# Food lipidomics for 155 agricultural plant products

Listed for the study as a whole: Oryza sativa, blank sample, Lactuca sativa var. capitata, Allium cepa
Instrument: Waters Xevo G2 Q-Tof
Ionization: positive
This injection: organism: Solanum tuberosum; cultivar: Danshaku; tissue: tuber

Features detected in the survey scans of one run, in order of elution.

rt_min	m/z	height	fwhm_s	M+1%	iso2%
1.68	188.960	7.0e2	3	-	-
1.69	265.144	2.8e2	2	-	-
1.69	272.263	4.0e2	3	-	-
1.69	169.137	2.4e2	3	-	-
1.69	172.955	2.2e2	4	-	-
1.70	155.973	2.7e2	2	-	-
1.71	149.027	2.9e2	2	-	-
1.72	183.143	4.0e2	4	-	-
1.72	182.989	2.5e2	2	-	-
1.72	144.982	3.1e2	5	-	-
1.73	391.287	2.3e2	6	-	-
1.73	188.958	8.1e2	5	-	-
1.73	521.344	8.2e2	3	-	-
1.73	171.137	4.0e2	3	-	-
1.74	272.255	3.4e2	3	-	-
1.74	207.162	2.9e2	5	-	-
1.74	478.301	2.4e2	3	-	-
1.74	197.162	2.7e2	2	-	-
1.75	279.166	2.8e2	2	-	-
1.75	149.021	3.1e2	2	-	-
1.76	169.133	3.8e2	2	-	-
1.76	521.337	2.5e2	3	-	-
1.78	170.132	6.4e2	2	-	-
1.78	403.359	3.1e2	3	-	-
1.78	207.155	2.6e2	2	-	-
1.79	488.287	6.4e2	2	-	-
1.79	196.999	3.6e2	4	-	-
1.79	603.395	3.5e2	1	-	-
1.79	279.161	2.8e2	2	-	-
1.80	506.326	6.1e2	4	-	-
1.80	197.003	6.1e2	4	-	-
1.80	402.356	6.4e2	2	-	-
1.80	533.371	2.9e2	2	-	-
1.80	403.228	2.6e2	3	-	-
1.80	227.202	2.6e2	3	-	-
1.81	574.370	7.2e2	3	-	-
1.81	512.408	2.5e2	2	-	-
1.81	533.347	2.4e2	2	-	-
1.81	519.357	2.4e2	4	-	-
1.81	199.172	5.5e2	2	-	-
1.81	188.958	4.5e2	3	-	-
1.81	144.987	2.6e2	2	-	-
1.82	620.403	3.9e2	2	-	-
1.82	217.111	3.5e2	2	-	-
1.82	129.104	2.5e2	2	-	-
1.83	506.353	2.3e2	3	-	-
1.84	199.170	3.4e2	3	-	-
1.84	151.123	2.7e2	2	-	-
1.84	228.233	2.9e2	3	-	-
1.84	301.221	5.3e2	2	-	-
1.84	179.073	3.3e2	2	-	-
1.85	190.954	5.6e2	2	-	-
1.86	171.150	8.1e2	11	-	-
1.87	128.108	3.7e2	1	-	-
1.87	144.984	3.4e2	1	-	-
1.88	144.979	2.9e2	3	-	-
1.88	197.005	2.8e2	2	-	-
1.89	228.232	2.5e2	2	-	-
1.89	219.168	4.5e2	3	-	-
1.89	129.106	3.1e2	4	-	-
1.90	169.125	2.8e2	4	-	-
1.90	169.135	3.8e2	2	-	-
1.90	289.272	3.1e2	2	-	-
1.91	197.001	6.1e2	5	-	-
1.91	497.334	5.0e2	3	-	-
1.91	213.185	2.7e2	2	-	-
1.92	261.220	2.4e2	2	-	-
1.92	170.137	3.6e2	2	-	-
1.92	139.119	3.0e2	3	-	-
1.93	454.289	5.8e2	2	-	-
1.93	375.250	3.3e2	2	-	-
1.93	454.298	6.6e2	3	-	-
1.93	149.027	2.7e2	2	-	-
1.93	255.235	2.6e2	2	-	-
1.95	169.120	3.6e2	1	-	-
1.95	182.985	2.2e2	2	-	-
1.96	199.169	5.6e2	4	-	-
1.96	289.269	2.9e2	3	-	-
1.96	149.023	3.6e2	1	-	-
1.97	171.147	7.4e2	3	-	-
1.97	196.997	3.2e2	2	-	-
1.97	376.250	2.9e2	4	-	-
1.97	279.232	2.4e2	5	-	-
1.97	114.093	2.4e2	1	-	-
1.98	300.290	3.8e2	2	-	-
1.98	136.087	2.4e2	2	-	-
1.99	155.975	3.2e2	2	-	-
1.99	384.307	2.8e2	3	-	-
2.00	459.168	4.6e2	2	-	-
2.00	199.175	4.3e2	2	-	-
2.00	243.209	6.5e2	3	-	-
2.00	139.126	6.2e2	1	-	-
2.00	275.260	3.7e2	4	-	-
2.00	335.259	6.1e2	4	-	-
2.00	182.982	2.9e2	3	-	-
2.01	376.258	7.7e2	2	-	-
2.02	461.166	4.9e2	2	-	-
2.02	128.111	2.7e2	3	-	-
2.03	188.960	5.7e2	2	-	-
2.03	144.982	2.7e2	3	-	-
2.03	522.342	2.4e2	2	-	-
2.03	128.107	4.6e2	2	-	-
2.04	183.152	5.2e2	1	-	-
2.04	151.126	2.4e2	3	-	-
2.04	149.026	2.9e2	2	-	-
2.05	170.129	5.9e2	7	-	-
2.06	674.398	3.9e2	2	-	-
2.06	170.132	7.0e2	3	-	-
2.07	197.002	6.7e2	5	-	-
2.07	674.461	2.8e2	2	-	-
2.07	674.430	6.0e2	3	-	-
2.08	169.127	2.9e2	4	-	-
2.08	170.121	2.2e2	5	-	-
2.09	207.150	2.5e2	3	-	-
2.09	674.444	3.9e2	4	-	-
2.09	336.324	6.2e2	2	-	-
2.09	149.026	3.4e2	2	-	-
2.09	124.086	3.1e2	2	-	-
2.10	199.174	4.0e2	3	-	-
2.10	190.962	4.5e2	4	-	-
2.10	675.445	3.3e2	3	-	-
2.10	255.232	2.5e2	3	-	-
2.11	207.158	3.4e2	5	-	-
2.11	169.134	5.2e2	5	-	-
2.11	391.289	3.8e2	4	-	-
2.12	336.332	6.8e2	3	-	-
2.15	199.168	3.1e2	6	-	-
2.16	691.242	3.8e2	2	-	-
2.16	312.365	2.2e2	6	-	-
2.17	352.318	4.8e2	5	-	-
2.17	656.292	2.5e2	3	-	-
2.18	624.437	5.6e2	3	-	-
2.18	656.261	2.6e2	4	-	-
2.19	179.070	4.3e2	9	-	-
2.19	693.249	2.8e2	4	-	-
2.20	570.384	2.5e2	6	-	-
2.21	566.494	3.7e2	3	-	-
2.21	383.316	2.9e2	7	-	-
2.21	213.190	3.0e2	3	-	-
2.22	183.149	2.9e2	3	-	-
2.24	129.104	2.2e2	2	-	-
2.25	199.177	3.5e2	6	-	-
2.26	207.165	2.7e2	4	-	-
2.27	386.326	4.6e2	4	-	-
2.27	147.929	4.1e2	4	-	-
2.27	463.186	3.7e2	6	-	-
2.27	400.376	2.7e2	4	-	-
2.30	264.237	8.2e2	3	-	-
2.30	185.120	5.7e2	4	-	-
2.30	373.311	4.2e2	3	-	-
2.30	197.001	3.0e2	8	-	-
2.30	389.269	2.5e2	8	-	-
2.31	650.447	7.3e2	4	-	-
2.33	496.422	2.4e2	2	-	-
2.34	171.139	2.3e2	9	-	-
2.35	271.278	6.6e2	2	-	-
2.35	149.931	5.6e2	7	-	-
2.35	129.105	2.5e2	4	-	-
2.35	149.025	3.4e2	2	-	-
2.36	169.136	3.3e2	2	-	-
2.36	188.960	7.3e2	3	-	-
2.37	167.036	2.2e2	2	-	-
2.37	149.934	7.5e2	6	-	-
2.37	385.131	5.2e2	1	-	-
2.37	279.092	3.9e2	1	-	-
2.37	144.985	2.4e2	3	-	-
2.38	257.267	5.8e2	2	-	-
2.38	295.222	6.5e2	2	-	-
2.38	525.369	4.3e2	1	-	-
2.38	283.266	2.5e2	4	-	-
2.39	581.405	4.5e2	2	21	-
2.40	714.480	3.2e2	2	-	-
2.40	190.958	7.9e2	6	-	-
2.40	285.226	2.4e2	3	-	-
2.40	387.125	6.0e2	4	-	-
2.40	149.925	2.4e2	2	-	-
2.41	170.129	5.1e2	3	-	-
2.42	207.164	2.5e2	2	-	-
2.42	182.990	2.3e2	5	-	-
2.43	371.104	2.7e2	1	-	-
2.43	169.134	5.2e2	6	-	-
2.43	171.155	5.1e2	2	-	-
2.43	128.108	3.2e2	6	-	-
2.43	581.415	2.4e2	3	-	-
2.44	525.376	5.3e2	4	-	-
2.44	199.165	2.7e2	2	-	-
2.44	391.283	2.7e2	4	-	-
2.44	568.393	2.2e2	3	-	-
2.44	171.144	3.6e2	2	-	-
2.45	170.131	7.3e2	3	-	-
2.45	199.179	2.2e2	2	-	-
2.45	354.339	8.0e2	2	-	-
2.45	300.286	4.8e2	2	-	-
2.45	336.328	4.6e2	1	-	-
2.46	197.006	2.4e2	4	-	-
2.46	169.142	2.2e2	2	-	-
2.48	171.149	6.8e2	6	-	-
2.48	285.225	2.5e2	2	-	-
2.48	380.319	2.5e2	1	-	-
2.49	190.960	6.9e2	2	-	-
